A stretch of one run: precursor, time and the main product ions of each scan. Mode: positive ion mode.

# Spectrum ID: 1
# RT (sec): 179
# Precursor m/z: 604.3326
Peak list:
130.050 ... 75
147.075 ... 112
173.130 ... 73
195.114 ... 147
201.122 ... 109
226.114 ... 233
248.123 ... 323
271.103 ... 74
308.198 ... 73
312.180 ... 99
323.141 ... 60
340.163 ... 247
341.164 ... 93
358.180 ... 59
440.246 ... 76
453.242 ... 176
454.249 ... 92
508.308 ... 70
537.308 ... 94
540.291 ... 58
555.311 ... 1000
556.308 ... 370
END

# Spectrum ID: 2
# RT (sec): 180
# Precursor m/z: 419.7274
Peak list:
102.055 ... 135
155.081 ... 97
173.134 ... 112
175.099 ... 131
183.147 ... 194
211.076 ... 88
212.101 ... 118
213.088 ... 239
213.121 ... 118
217.132 ... 245
218.132 ... 161
230.116 ... 1000
231.119 ... 288
245.131 ... 153
246.127 ... 105
271.044 ... 118
302.140 ... 138
313.205 ... 86
337.225 ... 340
338.226 ... 97
365.228 ... 290
366.092 ... 101
END

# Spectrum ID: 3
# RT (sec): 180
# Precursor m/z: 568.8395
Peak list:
136.074 ... 80
181.096 ... 75
197.127 ... 95
198.128 ... 90
213.085 ... 76
228.172 ... 98
230.112 ... 1000
231.107 ... 144
238.160 ... 76
254.101 ... 70
284.211 ... 95
311.211 ... 154
339.169 ... 124
339.204 ... 86
453.296 ... 70
461.215 ... 80
486.977 ... 78
529.240 ... 75
540.178 ... 83
553.361 ... 103
554.319 ... 75
566.313 ... 68
END

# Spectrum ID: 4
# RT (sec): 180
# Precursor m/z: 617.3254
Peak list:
86.099 ... 233
147.078 ... 319
173.127 ... 329
183.146 ... 264
207.117 ... 236
226.011 ... 205
226.115 ... 641
235.123 ... 205
249.093 ... 219
249.129 ... 390
250.131 ... 205
270.105 ... 322
316.184 ... 462
371.203 ... 250
425.246 ... 226
428.516 ... 332
482.252 ... 226
484.289 ... 257
545.293 ... 349
572.314 ... 267
577.297 ... 568
617.322 ... 1000
END

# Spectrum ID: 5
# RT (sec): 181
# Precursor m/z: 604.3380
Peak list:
170.044 ... 52
173.128 ... 102
226.090 ... 43
226.117 ... 198
230.112 ... 64
243.100 ... 46
248.124 ... 368
249.129 ... 52
312.190 ... 45
340.161 ... 313
341.162 ... 57
409.243 ... 59
425.252 ... 81
426.248 ... 44
437.215 ... 47
456.311 ... 44
458.265 ... 64
537.305 ... 47
550.312 ... 46
555.312 ... 1000
556.320 ... 245
557.334 ... 73
END

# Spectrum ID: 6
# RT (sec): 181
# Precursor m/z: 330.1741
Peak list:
89.061 ... 116
102.058 ... 117
118.084 ... 1000
120.080 ... 83
141.109 ... 80
169.097 ... 163
183.112 ... 128
218.133 ... 72
219.119 ... 125
225.123 ... 133
227.087 ... 95
229.123 ... 138
245.135 ... 330
247.109 ... 81
258.139 ... 85
270.161 ... 114
272.145 ... 66
280.131 ... 77
298.151 ... 197
299.152 ... 66
316.166 ... 193
317.858 ... 77
END

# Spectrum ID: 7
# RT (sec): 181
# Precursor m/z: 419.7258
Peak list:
129.071 ... 154
130.052 ... 193
155.058 ... 175
169.097 ... 166
173.108 ... 187
173.124 ... 163
175.101 ... 130
180.089 ... 184
183.140 ... 142
212.090 ... 126
226.035 ... 172
229.152 ... 217
230.110 ... 1000
231.090 ... 151
231.117 ... 235
245.123 ... 139
252.136 ... 157
280.122 ... 130
281.036 ... 190
315.078 ... 139
337.243 ... 160
405.256 ... 151
END

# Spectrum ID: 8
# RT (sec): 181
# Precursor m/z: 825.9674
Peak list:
245.898 ... 98
247.855 ... 87
261.911 ... 103
263.901 ... 132
299.091 ... 92
316.141 ... 94
326.166 ... 100
335.935 ... 98
337.899 ... 176
350.137 ... 127
431.956 ... 111
435.173 ... 121
457.218 ... 83
457.972 ... 83
556.308 ... 91
563.902 ... 116
580.313 ... 96
611.234 ... 107
693.939 ... 154
711.945 ... 103
823.023 ... 96
825.956 ... 1000
END

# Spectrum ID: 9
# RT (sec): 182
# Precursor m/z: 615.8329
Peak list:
147.081 ... 328
150.042 ... 211
155.085 ... 257
173.127 ... 1000
208.109 ... 247
245.132 ... 244
266.119 ... 279
270.119 ... 198
318.135 ... 201
403.236 ... 227
447.227 ... 221
480.239 ... 247
514.273 ... 244
526.283 ... 205
544.282 ... 331
555.317 ... 305
560.319 ... 218
565.968 ... 218
577.293 ... 270
577.320 ... 227
578.290 ... 373
579.293 ... 253
END

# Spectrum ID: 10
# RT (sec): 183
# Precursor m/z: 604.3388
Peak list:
130.049 ... 54
147.075 ... 104
153.108 ... 60
170.045 ... 50
173.124 ... 68
213.083 ... 100
226.091 ... 50
248.123 ... 180
312.207 ... 58
340.157 ... 212
341.164 ... 71
343.202 ... 56
408.217 ... 50
426.249 ... 81
436.220 ... 53
453.246 ... 84
458.264 ... 103
537.288 ... 55
555.312 ... 1000
556.271 ... 94
556.315 ... 224
557.317 ... 63
END

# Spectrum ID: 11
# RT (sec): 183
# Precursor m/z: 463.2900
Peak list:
86.102 ... 264
118.084 ... 731
169.174 ... 215
183.148 ... 355
198.121 ... 223
226.127 ... 533
231.168 ... 174
232.171 ... 269
242.156 ... 219
268.200 ... 198
301.159 ... 169
302.129 ... 302
337.208 ... 211
339.206 ... 1000
340.201 ... 244
350.180 ... 215
360.174 ... 207
374.958 ... 236
392.198 ... 306
408.286 ... 231
422.274 ... 260
453.260 ... 223
END

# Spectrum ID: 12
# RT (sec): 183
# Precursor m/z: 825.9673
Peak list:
129.101 ... 85
226.122 ... 86
229.926 ... 92
232.972 ... 80
246.920 ... 87
247.892 ... 68
263.903 ... 130
284.896 ... 74
312.127 ... 80
315.891 ... 77
317.929 ... 66
330.148 ... 71
335.891 ... 76
337.893 ... 96
360.900 ... 87
469.917 ... 142
489.942 ... 80
593.130 ... 64
677.920 ... 66
693.935 ... 74
695.950 ... 84
825.965 ... 1000
END

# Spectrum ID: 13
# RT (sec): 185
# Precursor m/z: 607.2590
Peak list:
183.112 ... 83
184.121 ... 90
211.145 ... 120
226.118 ... 256
235.145 ... 90
248.124 ... 421
253.091 ... 92
281.139 ... 83
340.159 ... 347
380.131 ... 90
408.222 ... 90
409.254 ... 114
436.213 ... 81
440.258 ... 105
458.218 ... 89
468.240 ... 87
520.320 ... 80
540.270 ... 91
541.296 ... 96
555.314 ... 1000
556.322 ... 150
607.262 ... 729
END

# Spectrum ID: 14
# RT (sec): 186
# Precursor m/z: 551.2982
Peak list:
98.059 ... 198
120.063 ... 163
120.084 ... 169
133.941 ... 160
141.102 ... 166
151.983 ... 154
173.119 ... 240
174.139 ... 177
200.133 ... 175
201.124 ... 388
228.133 ... 219
229.157 ... 494
266.923 ... 166
321.924 ... 154
326.208 ... 1000
328.967 ... 154
372.672 ... 172
373.192 ... 169
405.221 ... 166
449.230 ... 373
453.942 ... 177
454.291 ... 151
END

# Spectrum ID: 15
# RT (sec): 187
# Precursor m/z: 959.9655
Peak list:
199.074 ... 180
279.131 ... 176
321.939 ... 172
351.191 ... 161
363.178 ... 157
368.452 ... 217
420.730 ... 142
442.510 ... 281
451.208 ... 202
473.260 ... 195
508.702 ... 146
509.157 ... 139
526.556 ... 176
544.279 ... 150
602.318 ... 206
671.513 ... 154
731.835 ... 217
754.386 ... 150
786.250 ... 146
902.001 ... 273
957.989 ... 1000
959.968 ... 360
END

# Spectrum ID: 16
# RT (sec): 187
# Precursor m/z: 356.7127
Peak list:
89.060 ... 149
153.106 ... 46
183.119 ... 113
183.143 ... 137
187.181 ... 60
195.123 ... 38
197.132 ... 107
200.066 ... 89
211.012 ... 48
217.141 ... 81
223.122 ... 60
224.115 ... 99
227.178 ... 99
229.152 ... 1000
239.128 ... 147
240.153 ... 133
249.129 ... 147
250.125 ... 81
288.922 ... 89
300.164 ... 95
354.998 ... 50
END

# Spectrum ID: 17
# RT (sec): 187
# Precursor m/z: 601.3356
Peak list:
119.069 ... 192
120.084 ... 267
136.074 ... 242
159.130 ... 189
164.085 ... 320
183.151 ... 541
198.120 ... 206
201.122 ... 206
211.146 ... 409
214.119 ... 210
248.123 ... 327
280.199 ... 203
284.127 ... 256
300.191 ... 680
355.108 ... 196
374.178 ... 246
413.066 ... 174
416.153 ... 231
425.248 ... 199
555.282 ... 214
555.312 ... 463
601.342 ... 1000
END

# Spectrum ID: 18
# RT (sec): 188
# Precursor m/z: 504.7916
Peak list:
86.096 ... 195
191.084 ... 108
197.132 ... 68
213.092 ... 85
229.151 ... 92
230.089 ... 123
230.114 ... 1000
231.121 ... 65
244.106 ... 70
326.109 ... 79
329.180 ... 53
330.162 ... 68
340.158 ... 75
355.168 ... 55
362.012 ... 84
375.857 ... 85
397.189 ... 73
407.038 ... 111
440.497 ... 63
442.915 ... 51
468.247 ... 145
503.259 ... 56
END

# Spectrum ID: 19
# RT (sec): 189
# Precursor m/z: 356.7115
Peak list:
123.116 ... 219
127.016 ... 55
129.109 ... 164
152.083 ... 412
183.120 ... 231
183.182 ... 227
212.150 ... 198
217.126 ... 160
223.120 ... 437
229.133 ... 382
229.157 ... 1000
230.161 ... 445
252.129 ... 189
285.172 ... 252
316.932 ... 290
337.184 ... 177
342.870 ... 134
347.166 ... 219
END

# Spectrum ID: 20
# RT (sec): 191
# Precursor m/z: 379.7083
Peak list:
102.015 ... 168
102.053 ... 219
118.059 ... 187
118.087 ... 1000
120.085 ... 287
143.110 ... 190
168.082 ... 168
171.094 ... 223
171.116 ... 413
217.137 ... 658
224.139 ... 194
227.107 ... 793
230.164 ... 235
245.129 ... 594
247.118 ... 219
248.141 ... 174
268.164 ... 316
269.168 ... 248
316.154 ... 171
326.189 ... 239
344.179 ... 529
375.210 ... 242
END

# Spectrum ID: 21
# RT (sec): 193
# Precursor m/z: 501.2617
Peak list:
98.060 ... 67
133.061 ... 63
155.080 ... 64
171.126 ... 82
173.131 ... 212
183.155 ... 105
201.126 ... 155
213.088 ... 79
215.138 ... 77
230.086 ... 146
230.115 ... 1000
231.119 ... 231
240.175 ... 81
261.113 ... 70
302.162 ... 79
337.221 ... 106
338.228 ... 141
348.184 ... 87
365.232 ... 68
387.705 ... 85
394.248 ... 73
420.727 ... 68
END

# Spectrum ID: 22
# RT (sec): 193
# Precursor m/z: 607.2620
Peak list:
116.072 ... 111
183.143 ... 67
212.147 ... 51
220.101 ... 55
229.177 ... 65
235.107 ... 38
259.071 ... 60
279.135 ... 44
283.147 ... 44
305.159 ... 55
342.833 ... 42
376.198 ... 59
417.162 ... 44
437.122 ... 52
462.879 ... 46
529.493 ... 38
555.321 ... 65
556.289 ... 41
568.231 ... 38
604.347 ... 114
605.377 ... 62
607.258 ... 1000
END

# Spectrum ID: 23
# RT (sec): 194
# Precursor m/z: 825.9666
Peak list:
156.082 ... 76
161.033 ... 97
230.112 ... 71
245.893 ... 140
247.940 ... 71
358.916 ... 92
377.903 ... 75
449.920 ... 71
469.916 ... 148
470.906 ... 78
523.234 ... 72
545.300 ... 71
581.925 ... 82
581.960 ... 99
638.352 ... 99
677.972 ... 71
693.951 ... 131
695.965 ... 71
711.952 ... 130
729.425 ... 94
824.441 ... 82
825.974 ... 1000
END

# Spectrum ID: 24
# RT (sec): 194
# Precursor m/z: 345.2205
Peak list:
86.093 ... 171
106.051 ... 158
110.069 ... 196
118.072 ... 110
178.142 ... 163
183.150 ... 255
207.167 ... 122
211.124 ... 112
223.156 ... 523
224.156 ... 102
226.162 ... 94
229.133 ... 462
229.157 ... 1000
230.157 ... 128
234.043 ... 97
239.122 ... 84
251.148 ... 880
252.151 ... 128
257.108 ... 125
287.094 ... 168
311.187 ... 140
330.195 ... 390
END

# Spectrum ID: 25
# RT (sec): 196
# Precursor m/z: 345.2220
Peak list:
86.098 ... 88
110.069 ... 108
116.068 ... 174
137.061 ... 77
138.063 ... 68
178.137 ... 93
179.129 ... 75
205.126 ... 77
206.136 ... 143
223.156 ... 196
224.156 ... 87
229.153 ... 1000
230.130 ... 68
230.155 ... 146
234.126 ... 88
251.150 ... 554
252.142 ... 146
256.101 ... 56
268.059 ... 83
289.087 ... 64
330.196 ... 135
343.139 ... 68
END

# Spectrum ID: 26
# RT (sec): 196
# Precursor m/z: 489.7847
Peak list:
166.091 ... 95
173.128 ... 510
174.124 ... 106
180.054 ... 96
185.129 ... 101
201.128 ... 204
203.100 ... 114
204.997 ... 90
226.116 ... 315
229.156 ... 503
230.155 ... 158
236.074 ... 100
323.137 ... 91
326.156 ... 253
326.207 ... 1000
327.209 ... 526
339.182 ... 90
340.163 ... 448
341.176 ... 106
426.254 ... 91
453.247 ... 456
481.244 ... 95
END

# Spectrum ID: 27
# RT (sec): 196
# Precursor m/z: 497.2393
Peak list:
98.063 ... 136
115.049 ... 156
116.071 ... 1000
117.073 ... 167
136.073 ... 173
137.062 ... 154
155.080 ... 119
167.077 ... 123
172.112 ... 106
186.098 ... 121
201.115 ... 139
230.036 ... 117
232.062 ... 125
233.134 ... 147
247.112 ... 184
326.190 ... 110
375.221 ... 113
376.184 ... 368
391.162 ... 117
421.133 ... 108
429.155 ... 143
430.138 ... 121
END

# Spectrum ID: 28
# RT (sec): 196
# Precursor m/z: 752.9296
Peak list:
215.136 ... 596
216.147 ... 115
226.122 ... 443
228.140 ... 103
244.133 ... 110
271.071 ... 114
295.142 ... 120
308.193 ... 177
316.188 ... 197
340.161 ... 364
391.231 ... 127
426.221 ... 103
426.264 ... 127
454.248 ... 129
522.236 ... 155
537.313 ... 153
602.290 ... 110
635.344 ... 210
638.348 ... 184
653.362 ... 1000
654.370 ... 453
655.363 ... 134
END

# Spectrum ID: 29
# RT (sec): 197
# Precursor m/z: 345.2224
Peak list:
110.072 ... 207
111.076 ... 161
173.134 ... 44
182.083 ... 35
212.149 ... 52
219.111 ... 63
220.141 ... 57
223.099 ... 76
223.158 ... 125
224.150 ... 50
229.156 ... 1000
230.154 ... 48
230.885 ... 32
231.167 ... 43
251.149 ... 580
252.148 ... 134
253.153 ... 42
271.081 ... 51
287.195 ... 55
296.223 ... 34
298.897 ... 59
300.982 ... 46
END

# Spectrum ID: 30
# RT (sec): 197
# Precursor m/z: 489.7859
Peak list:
86.082 ... 91
116.070 ... 104
120.074 ... 83
166.095 ... 82
173.126 ... 365
198.126 ... 126
201.125 ... 209
202.123 ... 74
226.117 ... 343
229.153 ... 353
230.158 ... 265
253.117 ... 73
295.147 ... 80
324.219 ... 83
326.204 ... 1000
327.209 ... 86
328.196 ... 83
340.162 ... 139
392.226 ... 83
408.215 ... 75
425.255 ... 205
453.246 ... 110
END

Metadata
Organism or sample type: Staphylococcus aureus
Acquired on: maXis
Sample: material: bacterial isolate extract; clinical group: atopic dermatitis; extract: ethyl acetate/methanol 50/50, SPE Oasis HLB
Project: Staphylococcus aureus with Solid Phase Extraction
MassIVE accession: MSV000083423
